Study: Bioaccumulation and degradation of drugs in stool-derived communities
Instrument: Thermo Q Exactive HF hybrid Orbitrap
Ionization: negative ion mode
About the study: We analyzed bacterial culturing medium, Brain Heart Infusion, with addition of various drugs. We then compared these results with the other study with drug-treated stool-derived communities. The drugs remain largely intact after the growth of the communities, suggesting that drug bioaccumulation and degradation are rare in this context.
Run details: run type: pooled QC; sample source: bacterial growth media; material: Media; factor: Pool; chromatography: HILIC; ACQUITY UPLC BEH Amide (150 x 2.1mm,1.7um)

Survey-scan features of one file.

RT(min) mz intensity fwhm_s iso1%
1.47 153.066 1.5e5 10 -
1.47 325.184 1.4e5 10 -
1.47 393.037 1.3e5 12 -
1.47 188.998 1.3e5 12 -
1.48 346.115 4.9e5 5 -
1.48 258.062 4.6e5 5 -
1.48 248.023 4.3e5 7 -
1.48 259.094 2.0e5 9 -
1.48 218.026 1.8e5 7 -
1.48 250.030 1.7e5 5 -
1.48 319.039 1.3e5 11 -
1.49 248.033 5.3e5 5 -
1.49 326.050 4.6e5 5 -
1.49 152.035 3.1e5 5 -
1.49 133.059 1.3e5 9 -
1.49 275.052 1.3e5 4 -
1.49 316.107 4.9e5 6 -
1.49 339.123 2.1e5 5 -
1.49 305.023 1.5e5 20 -
1.50 310.120 4.4e5 8 -
1.50 454.183 4.4e5 5 -
1.50 176.082 2.7e5 8 -
1.50 300.073 1.9e5 5 -
1.50 209.066 1.6e5 16 -
1.51 230.050 1.5e5 8 -
1.51 181.061 1.4e5 10 -
1.51 179.034 1.7e5 8 -
1.52 398.193 2.0e5 7 -
1.53 196.072 6.1e5 6 -
1.53 245.045 2.2e5 7 -
1.53 232.939 1.7e5 11 -
1.53 264.088 1.7e5 7 -
1.53 296.042 1.4e5 6 -
1.54 270.066 3.9e5 6 -
1.54 224.104 2.3e5 7 -
1.54 291.200 2.1e5 6 -
1.54 270.110 1.6e5 6 -
1.54 305.216 1.6e5 6 -
1.54 342.027 1.4e5 5 -
1.55 424.176 8.5e5 5 17
1.55 200.056 3.5e5 7 -
1.55 184.043 3.0e5 6 -
1.55 376.181 2.5e5 7 -
1.55 155.046 1.8e5 7 -
1.56 189.033 9.7e5 7 -
1.56 215.103 7.4e5 28 -
1.56 500.225 1.8e5 7 -
1.56 80.964 1.5e5 2 -
1.56 431.161 1.3e5 6 -
1.56 120.037 1.2e6 2 -
1.56 133.021 5.6e5 3 -
1.56 128.071 3.7e5 10 -
1.56 214.108 2.9e5 9 -
1.56 277.184 2.5e5 8 -
1.57 348.076 1.9e5 4 -
1.58 302.092 5.2e5 4 -
1.58 470.160 2.9e5 6 -
1.58 460.230 1.8e5 9 -
1.58 357.079 1.8e5 8 -
1.58 430.219 1.5e5 7 -
1.58 205.029 1.3e5 7 -
1.58 172.061 1.0e6 13 -
1.58 133.056 1.8e5 4 -
1.58 83.013 1.3e5 2 -
1.59 133.079 5.2e5 4 -
1.59 362.149 5.2e5 6 16
1.59 414.188 3.9e5 6 -
1.59 189.040 2.7e5 5 -
1.59 261.079 2.4e5 5 -
1.59 165.019 2.3e5 18 -
1.59 261.060 1.9e5 2 -
1.59 292.997 1.8e5 4 -
1.60 68.995 1.3e6 16 -
1.60 61.987 1.0e6 4 -
1.60 101.024 9.3e5 4 -
1.60 239.077 8.9e5 3 -
1.60 218.960 7.4e5 4 -
1.60 133.022 5.7e5 3 -
1.60 241.191 4.8e5 4 -
1.60 233.028 3.7e5 4 -
1.60 191.002 3.6e5 5 -
1.60 253.093 3.3e5 4 -
1.60 252.948 2.7e5 5 -
1.60 223.020 2.4e5 20 -
1.60 159.007 2.4e5 9 -
1.60 347.146 2.1e5 4 -
1.60 174.022 1.9e5 6 -
1.60 410.134 1.9e5 6 -
1.60 80.964 1.8e5 5 -
1.60 457.231 1.8e5 9 -
1.60 183.077 1.5e5 6 -
1.60 155.011 1.5e5 4 -
1.60 303.027 1.5e5 10 -
1.60 294.119 1.4e5 7 -
1.60 381.116 1.3e5 6 -
1.60 247.063 1.1e6 3 -
1.60 160.061 1.0e6 6 -
1.60 177.022 8.9e5 8 -
1.60 241.185 8.6e5 5 -
1.60 393.134 8.2e5 4 20
1.60 188.056 8.0e5 12 -
1.60 129.019 6.9e5 9 -
1.60 236.056 6.7e5 8 -
1.60 321.109 3.9e5 5 -
1.60 127.000 3.2e5 9 -
1.60 446.215 3.0e5 4 -
1.60 147.026 2.9e5 4 -
1.60 181.017 2.9e5 7 -
1.60 478.187 2.8e5 3 -
1.60 402.188 2.3e5 5 -
1.60 437.241 2.2e5 4 -
1.60 263.104 2.1e5 6 -
1.60 239.015 1.7e5 23 -
1.60 209.093 1.6e5 2 -
1.60 236.999 1.4e5 3 -
1.61 277.096 9.8e5 8 20
1.61 254.089 7.6e5 3 -
1.61 372.160 4.0e5 6 -
1.61 170.023 3.6e5 5 -
1.61 440.166 3.6e5 7 -
1.61 389.168 3.2e5 5 -
1.61 187.022 2.4e5 5 -
1.61 383.144 2.1e5 4 -
1.61 403.172 1.7e5 11 -
1.61 522.176 1.7e5 3 -
1.61 379.118 1.7e5 2 -
1.61 314.136 1.7e5 10 -
1.61 73.029 1.6e5 6 -
1.61 267.010 1.5e5 14 -
1.62 505.229 4.1e5 6 -
1.62 222.063 3.2e5 4 -
1.62 614.288 2.4e5 4 -
1.62 461.086 1.7e5 6 -
1.62 437.124 1.4e5 3 -
1.62 197.129 1.2e6 5 13
1.62 469.231 6.4e5 5 31
1.62 285.055 5.4e5 4 31
1.62 268.105 4.1e5 6 -
1.62 197.042 3.7e5 5 -
1.62 341.045 3.5e5 5 -
1.62 107.035 3.0e5 4 -
1.62 527.182 2.1e5 4 -
1.62 327.078 1.9e5 5 -
1.62 139.006 1.6e5 6 -
1.63 60.279 6.8e5 5 -
1.63 60.280 6.7e5 6 -
1.63 325.081 6.4e5 7 -
1.63 242.117 5.8e5 5 -
1.63 180.052 5.4e5 5 -
1.63 376.174 4.9e5 3 30
1.63 359.136 1.8e5 3 -
1.63 381.203 1.5e5 10 -
1.63 120.814 1.5e5 5 -
1.63 345.131 1.5e5 4 -
1.63 382.048 1.4e5 6 -
1.64 374.172 3.4e5 5 -
1.64 305.119 2.5e5 5 -
1.64 120.811 1.7e5 5 -
1.64 61.987 8.0e5 3 -
1.64 167.056 4.0e5 5 -
1.64 313.131 1.9e5 5 -
1.64 134.484 1.8e5 4 -
1.64 133.611 1.6e5 4 -
1.64 172.020 1.4e5 2 -
1.65 220.098 4.7e5 7 -
1.65 387.050 4.5e5 5 -
1.65 140.035 4.0e5 8 -
1.65 237.007 3.1e5 4 -
1.65 309.107 2.6e5 7 -
1.65 358.162 2.3e5 4 -
1.65 285.018 1.8e5 5 -
1.65 395.077 1.7e5 4 -
1.65 224.005 1.6e5 6 -
1.65 488.191 1.3e5 3 -
1.66 273.109 2.8e5 11 -
1.66 570.242 2.4e5 3 -
1.67 404.131 3.2e5 3 -
1.67 534.294 2.3e5 6 -
1.67 468.075 1.8e5 3 -
1.67 121.297 1.6e5 4 -
1.67 121.299 1.4e5 4 -
1.67 299.034 2.9e5 9 -
1.67 141.018 2.2e5 3 -
1.67 487.114 1.6e5 2 -
1.68 413.183 2.4e5 7 -
1.68 416.131 1.6e5 4 -
1.69 130.087 1.3e6 2 -
1.69 342.987 1.3e6 3 -
1.69 495.118 8.1e5 4 22
1.69 208.061 4.7e5 7 -
1.69 379.082 4.1e5 3 -
1.69 311.050 3.9e5 4 -
1.69 518.226 3.3e5 4 -
1.69 152.035 3.2e5 5 -
1.69 388.993 2.9e5 3 -
1.69 332.082 2.8e5 3 -
1.69 373.089 2.6e5 3 -
1.69 421.068 2.3e5 3 -
1.69 417.116 2.2e5 4 -
1.69 252.948 2.1e5 6 -
